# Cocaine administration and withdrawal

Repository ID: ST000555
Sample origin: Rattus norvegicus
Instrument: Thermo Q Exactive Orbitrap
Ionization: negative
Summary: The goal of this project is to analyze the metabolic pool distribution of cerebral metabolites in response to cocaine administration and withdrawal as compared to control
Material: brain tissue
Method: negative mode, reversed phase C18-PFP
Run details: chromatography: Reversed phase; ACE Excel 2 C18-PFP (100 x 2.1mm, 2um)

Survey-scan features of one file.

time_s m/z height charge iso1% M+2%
168 305.1 1.1e4 - - -
168 377.2 7.3e3 - - -
168 389.2 6.6e3 - - -
168 975.0 6.2e3 1 68 -
169 410.3 3.3e4 1 21 14
169 869.2 5.0e3 - - -
169 736.2 9.8e3 - - -
169 413.3 7.3e3 - - -
169 908.3 5.5e3 - - -
169 265.2 5.3e3 - - -
170 761.5 1.5e4 - - -
170 750.1 3.3e4 1 46 -
170 263.1 1.7e4 1 17 -
170 760.8 1.2e4 - - -
170 379.1 1.2e4 - - -
170 229.1 6.1e3 - - -
170 359.2 5.9e3 - - -
170 803.2 5.6e3 - - -
170 799.4 5.2e3 - - -
171 939.1 6.8e3 1 72 -
171 574.2 1.2e4 - - -
171 515.3 1.1e4 1 38 -
171 522.1 8.4e3 - - -
171 606.8 8.2e3 1 55 -
171 941.0 5.4e3 - - -
171 887.4 5.3e3 - - -
172 839.5 7.0e3 - - -
172 543.3 1.2e4 - - -
172 162.1 1.0e4 - - -
173 465.1 1.0e4 - - -
173 699.1 9.5e3 1 47 -
173 340.2 6.6e3 - - -
173 985.8 5.4e3 - - -
174 336.0 3.4e4 1 17 13
174 859.2 2.3e4 - - -
174 441.2 1.3e4 - - -
174 256.2 6.5e3 - - -
174 279.2 5.9e3 - - -
174 915.6 5.7e3 - - -
174 495.0 1.2e4 1 46 -
